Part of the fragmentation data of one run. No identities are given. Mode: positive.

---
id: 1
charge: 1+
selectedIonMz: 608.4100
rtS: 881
peaks:
  103.074: 3
  149.098: 5
  193.116: 4
  250.141: 31
  251.142: 3
  263.177: 2
  268.147: 3
  268.877: 2
  291.195: 4
  303.177: 1
  314.076: 2
  363.251: 4
  381.096: 1
  381.263: 51
  382.267: 4
  419.848: 2
  420.273: 65
  420.847: 2
  420.889: 2
  421.162: 3
  421.278: 4
  551.389: 2
  575.983: 2
  608.414: 100

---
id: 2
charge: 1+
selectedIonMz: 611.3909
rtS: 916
peaks:
  93.070: 4
  95.085: 24
  143.086: 6
  174.131: 5
  201.125: 8
  210.102: 17
  221.086: 6
  233.097: 5
  234.101: 8
  237.126: 4
  238.093: 9
  249.125: 4
  253.123: 10
  262.096: 4
  267.150: 10
  279.141: 12
  280.105: 9
  281.154: 9
  295.132: 60
  297.149: 25
  331.222: 4
  340.288: 4
  348.208: 4
  533.362: 53
  534.371: 5
  593.386: 100
  594.387: 19
  611.392: 4

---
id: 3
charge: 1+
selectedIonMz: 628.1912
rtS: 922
peaks:
  73.047: 18
  113.095: 8
  121.099: 7
  147.063: 9
  149.043: 11
  161.094: 6
  199.108: 6
  211.113: 4
  215.105: 7
  223.062: 59
  248.989: 4
  267.001: 15
  281.052: 37
  281.854: 2
  309.221: 4
  314.334: 4
  339.027: 2
  341.018: 31
  355.069: 100
  356.073: 6
  371.100: 2
  411.363: 5
  429.266: 7
  445.122: 4
  465.324: 4
  517.321: 5
  558.287: 3
  559.387: 3

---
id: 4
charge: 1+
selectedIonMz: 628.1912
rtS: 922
peaks:
  57.009: 2
  73.047: 66
  74.050: 4
  85.065: 4
  100.123: 9
  107.084: 8
  147.061: 3
  175.111: 12
  196.121: 3
  211.136: 4
  221.086: 4
  223.064: 52
  224.063: 13
  250.966: 6
  256.280: 3
  267.001: 50
  267.998: 4
  281.054: 21
  281.135: 6
  283.130: 5
  297.081: 3
  341.020: 24
  342.016: 5
  355.072: 100
  372.100: 4
  415.207: 6
  429.083: 3
  457.368: 3

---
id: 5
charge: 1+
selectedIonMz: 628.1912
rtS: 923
peaks:
  45.016: 12
  57.071: 4
  73.047: 55
  83.048: 4
  113.096: 3
  127.113: 4
  147.065: 5
  149.044: 11
  197.131: 3
  207.033: 9
  209.008: 4
  211.095: 2
  223.064: 61
  250.967: 2
  267.000: 38
  281.052: 36
  282.054: 5
  285.240: 2
  309.184: 3
  341.018: 23
  342.018: 6
  355.070: 100
  356.071: 5
  371.101: 8
  429.089: 7
  430.091: 4
  610.383: 2

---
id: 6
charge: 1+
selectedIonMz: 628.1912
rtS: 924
peaks:
  45.014: 2
  73.047: 52
  92.054: 2
  123.117: 4
  147.065: 12
  149.045: 6
  207.033: 21
  223.064: 37
  267.000: 47
  268.002: 4
  281.051: 51
  297.085: 3
  339.042: 3
  341.018: 39
  342.019: 3
  355.071: 100
  356.071: 5
  371.105: 11
  429.086: 6
  460.951: 2

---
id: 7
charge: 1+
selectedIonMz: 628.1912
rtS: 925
peaks:
  45.016: 4
  57.069: 5
  58.023: 2
  73.047: 50
  89.058: 2
  147.066: 13
  149.045: 7
  169.121: 2
  207.032: 16
  208.032: 3
  221.081: 3
  223.064: 37
  224.064: 3
  267.000: 51
  268.001: 5
  268.979: 3
  281.052: 37
  282.050: 4
  297.082: 3
  301.774: 2
  341.018: 24
  342.020: 3
  355.071: 100
  356.075: 9
  371.102: 11
  400.982: 2
  429.087: 11

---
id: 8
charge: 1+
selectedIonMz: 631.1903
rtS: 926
peaks:
  58.023: 50
  73.047: 100
  74.049: 12
  91.053: 23
  99.080: 36
  107.087: 40
  113.095: 17
  149.068: 9
  207.029: 21
  211.143: 32
  219.209: 11
  223.064: 33
  223.113: 26
  224.062: 17
  233.118: 24
  255.138: 11
  281.049: 17
  282.050: 29
  317.208: 22
  343.016: 43
  344.019: 37
  356.071: 27
  357.070: 81
  358.072: 48
  373.100: 8
  373.234: 14
  429.084: 12
  613.376: 10

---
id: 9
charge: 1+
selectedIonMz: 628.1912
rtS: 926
peaks:
  73.047: 66
  119.045: 3
  121.100: 5
  123.114: 2
  147.064: 7
  148.063: 5
  149.043: 11
  195.133: 5
  207.032: 32
  215.081: 2
  223.063: 62
  266.998: 57
  268.002: 4
  281.051: 40
  282.047: 2
  285.010: 3
  297.083: 3
  312.131: 4
  315.234: 4
  324.986: 3
  341.015: 16
  355.069: 100
  356.069: 4
  357.062: 4
  371.102: 8
  429.086: 8
  445.118: 2

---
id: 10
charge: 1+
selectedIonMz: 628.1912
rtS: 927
peaks:
  45.034: 27
  71.047: 7
  73.046: 100
  107.087: 6
  174.138: 25
  197.228: 17
  207.033: 18
  209.094: 6
  215.105: 26
  221.081: 7
  223.063: 75
  226.129: 8
  266.999: 96
  270.247: 7
  281.052: 73
  281.869: 7
  297.083: 24
  341.017: 62
  355.070: 93
  355.250: 10
  368.147: 5
  395.148: 14
  400.980: 7
  410.160: 5
  429.092: 22
  446.969: 13
  459.305: 9
  516.360: 10

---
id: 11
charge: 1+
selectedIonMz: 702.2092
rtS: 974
peaks:
  73.045: 79
  119.841: 5
  147.064: 23
  149.041: 13
  207.030: 34
  223.063: 24
  252.028: 4
  266.999: 27
  267.998: 46
  268.975: 14
  274.255: 17
  281.052: 35
  281.162: 6
  282.045: 10
  297.079: 10
  341.018: 78
  342.944: 4
  355.070: 100
  355.122: 11
  355.798: 4
  356.064: 16
  356.260: 4
  371.098: 22
  372.106: 10
  426.685: 4
  429.087: 34
  431.080: 5
  519.858: 5

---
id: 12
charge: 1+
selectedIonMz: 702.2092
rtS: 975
peaks:
  73.047: 40
  109.064: 11
  133.085: 9
  147.066: 7
  148.062: 3
  149.044: 5
  207.029: 3
  221.083: 9
  223.066: 57
  224.066: 12
  267.001: 34
  281.053: 53
  297.083: 18
  323.299: 8
  341.018: 75
  341.094: 2
  342.017: 8
  355.070: 100
  355.951: 4
  356.072: 15
  371.099: 29
  372.106: 2
  383.292: 8
  429.088: 57
  430.084: 15
  595.928: 3
  626.901: 3
  655.938: 3

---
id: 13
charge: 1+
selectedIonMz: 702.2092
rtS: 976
peaks:
  45.016: 5
  55.055: 5
  73.047: 32
  133.086: 4
  147.067: 7
  149.043: 4
  221.085: 9
  223.064: 20
  266.999: 17
  281.051: 21
  282.048: 2
  297.079: 4
  341.019: 51
  342.021: 7
  355.071: 100
  356.071: 11
  371.100: 17
  372.104: 3
  415.035: 4
  429.091: 27
  445.119: 2

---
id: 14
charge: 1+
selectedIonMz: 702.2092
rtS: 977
peaks:
  73.047: 54
  141.089: 3
  147.066: 16
  149.044: 9
  167.053: 3
  207.033: 7
  221.084: 5
  223.063: 45
  224.066: 3
  266.999: 38
  281.052: 44
  282.056: 3
  286.006: 3
  297.083: 18
  341.019: 54
  342.018: 6
  355.071: 100
  356.070: 13
  371.102: 19
  429.090: 25
  430.090: 2
  445.119: 4
  475.002: 4

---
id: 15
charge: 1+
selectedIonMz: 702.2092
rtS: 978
peaks:
  73.047: 36
  147.065: 14
  149.046: 4
  207.032: 10
  223.064: 15
  266.999: 16
  268.005: 4
  281.052: 29
  282.049: 10
  297.084: 9
  341.020: 38
  342.019: 7
  355.071: 100
  356.071: 12
  371.100: 13
  429.091: 24
  445.119: 3
  475.040: 3

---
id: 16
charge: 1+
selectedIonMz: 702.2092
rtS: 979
peaks:
  73.047: 31
  147.065: 3
  149.044: 12
  177.114: 4
  207.033: 13
  221.084: 4
  223.063: 48
  224.060: 2
  265.015: 2
  266.998: 18
  267.999: 4
  281.052: 30
  297.082: 8
  340.187: 3
  341.018: 49
  342.017: 3
  355.070: 100
  356.067: 4
  371.101: 24
  429.088: 20
  430.085: 13
  445.118: 4
  460.945: 4

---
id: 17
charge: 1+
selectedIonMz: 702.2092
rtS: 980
peaks:
  73.047: 55
  85.101: 7
  89.057: 4
  149.045: 3
  150.043: 3
  207.032: 11
  223.062: 24
  224.061: 6
  266.998: 11
  268.978: 3
  281.051: 52
  282.083: 6
  297.081: 5
  309.280: 8
  326.965: 3
  341.018: 18
  342.013: 5
  355.070: 100
  356.071: 11
  356.404: 3
  371.099: 19
  371.357: 2
  429.087: 16
  430.087: 3
  448.964: 3
  550.989: 3
  615.252: 3

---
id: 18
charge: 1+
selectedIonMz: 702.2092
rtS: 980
peaks:
  73.047: 81
  81.070: 11
  89.057: 3
  223.065: 38
  232.122: 4
  267.002: 26
  267.993: 13
  281.051: 71
  295.242: 9
  297.084: 35
  337.236: 3
  341.017: 81
  355.072: 100
  355.425: 2
  356.065: 18
  357.311: 7
  357.837: 5
  371.101: 45
  371.183: 7
  383.195: 11
  413.051: 5
  429.089: 25
  448.160: 5
  462.944: 7
  503.111: 20
  509.779: 4
  584.220: 2
  656.936: 10

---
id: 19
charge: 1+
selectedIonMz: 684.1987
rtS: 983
peaks:
  57.071: 8
  73.048: 40
  75.043: 11
  147.067: 16
  207.033: 22
  209.007: 3
  221.086: 49
  260.754: 3
  266.999: 15
  268.002: 7
  279.812: 5
  281.051: 15
  285.007: 6
  324.988: 3
  341.018: 100
  355.071: 22
  371.098: 5
  400.985: 15
  415.031: 3
  429.054: 2
  429.089: 49
  429.329: 2
  430.086: 4
  462.946: 11
  475.003: 5
  489.048: 6
  536.943: 6
  563.069: 3

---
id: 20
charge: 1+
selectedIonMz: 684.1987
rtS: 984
peaks:
  73.047: 24
  89.056: 5
  95.075: 9
  147.066: 29
  151.109: 6
  171.114: 4
  207.030: 7
  208.027: 7
  221.083: 40
  221.255: 2
  222.083: 3
  223.061: 6
  266.998: 3
  281.053: 26
  282.050: 7
  295.304: 4
  341.018: 100
  342.016: 6
  355.069: 59
  356.070: 10
  415.036: 7
  429.091: 64
  442.273: 4
  476.071: 2
  489.053: 3
  563.072: 7
  684.204: 3

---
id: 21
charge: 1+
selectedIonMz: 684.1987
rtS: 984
peaks:
  59.050: 21
  73.047: 72
  109.098: 17
  147.065: 9
  164.982: 8
  207.030: 41
  208.033: 5
  221.085: 51
  223.060: 3
  266.999: 18
  281.048: 16
  286.355: 3
  295.101: 7
  324.987: 14
  330.214: 3
  341.019: 100
  341.169: 9
  341.825: 3
  355.070: 22
  429.086: 52
  430.086: 16
  446.968: 4
  458.140: 2
  520.194: 4
  551.382: 4
  604.539: 4
  609.211: 4
  617.744: 3

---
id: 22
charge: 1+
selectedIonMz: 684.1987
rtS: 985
peaks:
  73.047: 41
  74.048: 3
  147.067: 61
  207.031: 32
  221.083: 47
  221.784: 5
  222.079: 6
  241.154: 6
  245.905: 5
  266.998: 49
  281.053: 34
  281.253: 4
  295.104: 13
  341.019: 100
  341.075: 6
  355.070: 30
  359.227: 4
  402.294: 4
  405.748: 4
  429.089: 67
  429.268: 7
  429.341: 9
  429.366: 4
  429.511: 7
  430.087: 26
  472.956: 5
  475.006: 6
  490.217: 8

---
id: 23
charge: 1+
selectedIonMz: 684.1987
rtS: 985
peaks:
  45.015: 4
  73.046: 46
  130.084: 7
  133.085: 4
  139.073: 6
  147.066: 29
  160.043: 3
  161.879: 4
  207.032: 28
  209.150: 3
  221.084: 11
  223.062: 11
  267.000: 40
  281.052: 15
  282.056: 10
  295.102: 4
  319.748: 8
  324.982: 10
  326.966: 3
  341.018: 100
  342.019: 4
  347.269: 2
  355.068: 46
  371.099: 4
  400.987: 11
  429.089: 43
  430.084: 14
  520.951: 8

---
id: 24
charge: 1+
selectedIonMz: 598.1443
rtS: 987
peaks:
  45.015: 7
  71.085: 17
  73.047: 100
  111.115: 16
  127.079: 4
  147.064: 60
  207.031: 30
  207.245: 5
  221.080: 4
  223.064: 44
  224.062: 12
  266.997: 39
  281.050: 79
  324.981: 4
  326.971: 4
  341.015: 25
  341.053: 23
  354.411: 6
  355.067: 26
  356.679: 7
  363.858: 4
  400.979: 11
  402.977: 6
  409.336: 4
  446.968: 4
  475.000: 7
  475.996: 5
  520.911: 5

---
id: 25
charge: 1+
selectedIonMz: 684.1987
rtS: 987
peaks:
  71.084: 5
  73.047: 36
  99.045: 5
  101.070: 7
  107.084: 9
  147.067: 24
  207.031: 38
  221.085: 24
  266.998: 9
  281.049: 16
  282.051: 4
  295.099: 8
  324.986: 4
  325.250: 2
  329.130: 10
  329.165: 2
  341.019: 100
  342.016: 18
  355.069: 20
  356.073: 5
  376.265: 5
  400.985: 25
  401.037: 2
  407.432: 3
  415.029: 5
  429.090: 31
  684.196: 2

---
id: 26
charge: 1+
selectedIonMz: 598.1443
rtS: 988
peaks:
  45.014: 8
  73.046: 55
  147.066: 11
  191.141: 9
  207.033: 11
  223.067: 8
  223.144: 3
  223.757: 2
  223.779: 5
  224.061: 5
  267.001: 6
  267.037: 6
  281.051: 100
  297.081: 18
  341.017: 81
  342.017: 7
  342.052: 3
  355.069: 21
  400.980: 8
  458.971: 6
  475.996: 3
  570.240: 3

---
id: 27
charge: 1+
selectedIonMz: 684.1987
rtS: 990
peaks:
  45.015: 11
  71.086: 11
  73.047: 89
  73.097: 3
  147.066: 43
  151.062: 3
  179.103: 14
  206.966: 4
  207.032: 24
  208.037: 7
  221.083: 40
  222.082: 8
  265.016: 5
  267.000: 39
  281.054: 27
  282.047: 3
  326.964: 6
  341.018: 100
  341.803: 3
  342.020: 5
  355.068: 40
  355.086: 27
  356.066: 6
  400.981: 11
  415.033: 8
  429.087: 76
  489.047: 7
  654.912: 5

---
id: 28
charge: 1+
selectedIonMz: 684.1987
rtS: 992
peaks:
  73.047: 44
  137.098: 10
  147.065: 24
  206.049: 3
  207.033: 27
  221.084: 41
  251.200: 2
  265.018: 3
  266.998: 11
  281.051: 11
  282.055: 12
  295.102: 4
  324.981: 2
  341.018: 100
  342.019: 6
  355.069: 55
  355.879: 3
  400.982: 9
  415.034: 6
  429.091: 32
  430.088: 7
  445.117: 4
  447.004: 2
  473.789: 3
  489.051: 5
  567.270: 3

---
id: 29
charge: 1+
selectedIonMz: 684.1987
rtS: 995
peaks:
  57.070: 14
  73.047: 59
  74.050: 3
  147.066: 9
  207.031: 23
  217.156: 3
  221.085: 49
  265.019: 4
  267.000: 7
  281.050: 20
  295.101: 7
  341.018: 100
  342.128: 2
  345.826: 2
  355.071: 40
  356.068: 2
  400.981: 11
  429.088: 38
  430.093: 2
  489.051: 5
  684.207: 7

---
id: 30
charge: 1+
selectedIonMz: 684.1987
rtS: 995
peaks:
  45.014: 8
  58.024: 6
  73.047: 49
  147.066: 17
  177.112: 6
  207.032: 16
  221.084: 49
  221.150: 4
  222.084: 3
  223.059: 13
  238.093: 3
  267.006: 10
  281.052: 34
  282.045: 6
  286.106: 2
  324.985: 3
  341.019: 100
  341.359: 10
  341.756: 2
  342.017: 18
  342.126: 2
  355.069: 43
  398.997: 4
  400.987: 13
  429.090: 56
  429.666: 2
  430.113: 3
  684.205: 3

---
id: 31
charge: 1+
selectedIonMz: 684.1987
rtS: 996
peaks:
  45.016: 7
  73.047: 74
  85.100: 19
  89.059: 10
  147.066: 60
  148.118: 3
  149.044: 11
  171.104: 9
  207.032: 24
  208.028: 4
  221.085: 78
  223.064: 5
  266.999: 11
  281.049: 26
  295.265: 2
  340.942: 4
  341.018: 100
  341.280: 5
  342.019: 10
  355.069: 48
  356.071: 12
  400.984: 21
  422.102: 3
  429.089: 47
  458.968: 3
  475.003: 7

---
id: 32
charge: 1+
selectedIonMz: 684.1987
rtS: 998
peaks:
  58.022: 6
  73.047: 46
  95.083: 3
  147.066: 7
  205.025: 2
  205.853: 3
  207.032: 24
  221.085: 27
  266.999: 53
  281.052: 20
  282.049: 3
  295.102: 14
  295.886: 3
  341.018: 100
  341.277: 3
  341.392: 5
  341.805: 2
  342.018: 8
  355.072: 26
  355.956: 2
  400.987: 7
  429.095: 39
  430.085: 6
  474.993: 6
  475.327: 2
  489.058: 4
  506.406: 5

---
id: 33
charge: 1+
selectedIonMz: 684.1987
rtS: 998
peaks:
  57.068: 3
  73.046: 20
  147.066: 30
  207.032: 12
  221.085: 25
  222.090: 8
  223.061: 3
  266.996: 2
  267.996: 4
  281.049: 12
  341.018: 100
  342.019: 4
  355.070: 12
  355.878: 2
  356.073: 5
  356.165: 2
  387.289: 5
  429.089: 30
  458.972: 3
  475.007: 8
  489.055: 5
  627.344: 4

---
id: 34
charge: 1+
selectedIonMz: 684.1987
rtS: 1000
peaks:
  73.047: 58
  147.066: 38
  148.063: 14
  207.034: 25
  221.084: 78
  223.061: 5
  267.001: 15
  281.049: 40
  295.106: 9
  324.987: 29
  325.042: 3
  341.017: 100
  342.015: 4
  343.203: 4
  355.069: 87
  369.318: 3
  397.087: 3
  400.973: 3
  403.724: 7
  415.034: 7
  416.038: 6
  416.058: 3
  426.065: 3
  429.088: 63
  430.088: 18
  475.003: 20
  490.053: 6
  603.872: 3

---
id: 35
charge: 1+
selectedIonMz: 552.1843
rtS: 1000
peaks:
  73.047: 100
  147.065: 8
  148.062: 3
  207.033: 15
  221.083: 13
  223.063: 17
  227.798: 2
  266.999: 35
  267.995: 2
  281.051: 56
  282.053: 7
  282.895: 2
  297.079: 3
  312.948: 7
  323.803: 3
  324.985: 3
  341.019: 39
  355.070: 41
  372.992: 10
  386.969: 93
  387.191: 2
  387.422: 3
  387.659: 4
  389.475: 4
  402.962: 2
  441.293: 4

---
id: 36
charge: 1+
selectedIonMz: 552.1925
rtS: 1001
peaks:
  73.048: 100
  147.065: 4
  148.065: 7
  207.033: 35
  221.085: 26
  223.065: 51
  266.999: 69
  281.051: 52
  282.050: 7
  298.932: 3
  312.949: 5
  326.966: 5
  341.019: 25
  355.072: 46
  355.651: 2
  356.070: 2
  371.094: 4
  372.989: 13
  386.933: 4
  386.969: 53
  387.932: 3
  387.967: 2
  402.959: 4

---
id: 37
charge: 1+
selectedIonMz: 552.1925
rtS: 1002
peaks:
  69.070: 5
  73.047: 100
  74.050: 6
  109.101: 4
  207.034: 25
  209.009: 2
  221.084: 13
  223.064: 46
  224.061: 2
  265.020: 4
  266.999: 47
  281.051: 47
  298.937: 3
  326.968: 2
  341.017: 13
  341.061: 4
  355.070: 46
  371.101: 5
  371.925: 2
  372.989: 17
  386.969: 27
  429.103: 4
  499.413: 3

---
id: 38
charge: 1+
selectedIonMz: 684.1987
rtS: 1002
peaks:
  45.015: 9
  45.039: 4
  73.047: 40
  73.064: 15
  87.080: 5
  135.100: 5
  147.065: 33
  149.042: 5
  207.031: 35
  208.033: 10
  221.084: 30
  221.959: 3
  281.052: 13
  295.105: 16
  324.987: 9
  341.018: 100
  341.400: 4
  341.728: 3
  342.019: 24
  355.070: 56
  356.072: 22
  356.850: 3
  400.987: 3
  413.059: 11
  429.087: 37
  475.006: 6
  503.235: 4
  557.380: 9

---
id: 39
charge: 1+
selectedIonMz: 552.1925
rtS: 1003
peaks:
  45.016: 8
  55.053: 6
  73.047: 100
  133.014: 3
  135.115: 4
  142.937: 3
  147.065: 14
  206.994: 3
  207.033: 24
  209.009: 6
  221.083: 14
  223.064: 44
  223.278: 3
  266.948: 2
  266.999: 71
  281.051: 82
  282.341: 3
  297.081: 4
  312.950: 5
  341.017: 23
  355.071: 66
  355.702: 3
  371.102: 5
  372.990: 11
  386.971: 51
  387.975: 5
  429.087: 7
  492.309: 3

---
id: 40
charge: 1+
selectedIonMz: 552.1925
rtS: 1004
peaks:
  73.048: 69
  147.065: 17
  177.090: 3
  191.004: 4
  195.847: 4
  207.034: 36
  221.085: 12
  223.064: 70
  250.969: 3
  265.017: 5
  266.999: 100
  268.980: 6
  281.054: 80
  297.078: 5
  312.985: 3
  322.708: 5
  326.964: 8
  341.022: 27
  341.903: 3
  355.071: 47
  370.931: 3
  371.099: 4
  372.990: 9
  373.678: 4
  386.929: 22
  386.969: 79
  387.963: 15
  429.701: 3

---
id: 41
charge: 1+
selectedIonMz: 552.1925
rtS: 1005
peaks:
  45.016: 17
  73.047: 100
  103.074: 7
  110.097: 7
  147.066: 9
  165.116: 7
  207.030: 5
  217.158: 7
  221.083: 18
  223.064: 25
  265.021: 10
  266.997: 22
  267.053: 3
  281.048: 23
  282.054: 16
  324.987: 2
  341.018: 35
  342.019: 6
  355.070: 37
  372.987: 8
  386.968: 58
  389.663: 2
  404.223: 9
  449.533: 3
  486.473: 2

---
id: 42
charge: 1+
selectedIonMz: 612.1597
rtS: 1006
peaks:
  73.047: 11
  85.101: 17
  109.063: 5
  159.082: 11
  207.032: 50
  223.064: 87
  266.998: 25
  281.053: 100
  282.053: 9
  297.083: 5
  339.043: 2
  355.071: 61
  356.070: 5
  356.141: 2
  357.071: 5
  384.954: 4
  386.962: 4
  401.988: 9
  559.779: 5

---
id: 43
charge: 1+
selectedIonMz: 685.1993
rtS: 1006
peaks:
  73.047: 86
  74.044: 6
  85.101: 8
  148.068: 18
  207.035: 25
  221.084: 40
  224.061: 10
  267.998: 12
  281.053: 17
  282.051: 18
  295.106: 28
  341.018: 100
  342.019: 93
  342.759: 4
  343.012: 28
  355.072: 21
  355.765: 4
  356.067: 8
  401.982: 15
  402.007: 10
  402.978: 17
  429.088: 8
  430.089: 40
  431.912: 4
  447.971: 7
  476.996: 5
  479.962: 6
  535.966: 5

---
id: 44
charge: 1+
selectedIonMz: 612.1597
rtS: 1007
peaks:
  73.047: 21
  207.031: 51
  223.064: 88
  223.279: 3
  248.989: 3
  250.970: 4
  265.019: 2
  266.998: 13
  268.007: 5
  281.052: 100
  282.052: 7
  297.080: 5
  355.070: 74
  356.070: 4
  400.986: 3

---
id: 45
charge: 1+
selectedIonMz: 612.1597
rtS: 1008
peaks:
  73.047: 28
  113.056: 2
  147.066: 2
  207.032: 32
  223.064: 40
  266.999: 11
  267.032: 3
  281.052: 100
  282.054: 5
  297.081: 10
  355.070: 59
  356.067: 4
  371.099: 4
  475.003: 2

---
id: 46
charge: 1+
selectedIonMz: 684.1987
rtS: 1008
peaks:
  73.048: 58
  83.084: 9
  85.064: 6
  147.066: 33
  204.865: 3
  207.030: 19
  207.234: 6
  221.085: 39
  254.000: 5
  281.049: 26
  307.139: 8
  341.018: 100
  341.175: 3
  341.194: 2
  344.268: 2
  353.688: 5
  355.070: 45
  356.071: 8
  400.985: 10
  429.088: 70
  429.391: 5
  429.811: 4
  449.378: 3
  475.005: 5
  524.942: 2
  648.404: 14

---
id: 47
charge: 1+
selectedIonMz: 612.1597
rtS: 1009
peaks:
  73.047: 27
  85.101: 7
  101.059: 3
  107.084: 2
  191.000: 8
  207.033: 32
  223.064: 94
  265.017: 2
  266.999: 30
  268.003: 3
  281.052: 100
  282.053: 7
  297.082: 6
  355.070: 76
  356.064: 4

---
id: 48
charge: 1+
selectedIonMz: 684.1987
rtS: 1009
peaks:
  45.016: 5
  73.047: 33
  147.067: 31
  207.032: 31
  221.085: 26
  223.060: 4
  266.997: 11
  281.053: 20
  296.101: 4
  341.018: 100
  341.124: 3
  342.017: 4
  342.782: 3
  354.227: 2
  355.070: 25
  382.066: 2
  400.987: 15
  401.980: 12
  413.050: 4
  429.090: 19
  429.507: 5
  441.666: 2
  475.015: 5
  489.049: 3
  580.959: 3

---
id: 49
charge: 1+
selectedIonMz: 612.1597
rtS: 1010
peaks:
  45.033: 7
  71.048: 4
  73.047: 30
  95.043: 7
  191.000: 4
  207.032: 29
  207.181: 3
  223.064: 80
  265.017: 4
  266.999: 13
  281.051: 100
  282.065: 12
  297.081: 3
  314.106: 2
  355.071: 83
  400.987: 4

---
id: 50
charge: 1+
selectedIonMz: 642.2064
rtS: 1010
peaks:
  45.014: 3
  73.047: 48
  147.064: 12
  148.068: 7
  163.060: 3
  207.032: 5
  213.162: 3
  221.085: 18
  223.063: 23
  237.080: 75
  238.077: 3
  266.999: 55
  268.000: 12
  281.051: 48
  297.079: 3
  311.093: 6
  339.037: 7
  341.017: 37
  342.015: 4
  355.070: 100
  356.071: 9
  371.097: 6
  415.038: 9
  429.087: 5
  430.082: 5
  524.947: 4
  573.345: 3
  607.564: 3

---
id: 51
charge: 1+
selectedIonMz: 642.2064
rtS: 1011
peaks:
  58.023: 9
  73.046: 55
  135.041: 2
  147.066: 15
  221.086: 3
  223.064: 12
  237.077: 41
  266.999: 53
  281.048: 28
  297.082: 5
  341.018: 15
  355.069: 100
  356.070: 14
  371.101: 8
  385.113: 4
  415.035: 7
  429.090: 13
  525.303: 2

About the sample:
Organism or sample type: Sandwithia guyanensis
Instrument: 6520 Quadrupole Time-of-Flight LC/MS
Study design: Untargeted LC-MS/MS profiling of a Sandwithia guyanensis bark extract and its chromatographic fractions. The runs are fractions of one extract, so no group comparison is designed.
Preparation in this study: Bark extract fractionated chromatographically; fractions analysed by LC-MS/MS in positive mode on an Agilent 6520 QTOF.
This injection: fraction: F13; material: bark
Study: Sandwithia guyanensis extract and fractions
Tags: Sandwithia, Euphorbiaceae
Accession: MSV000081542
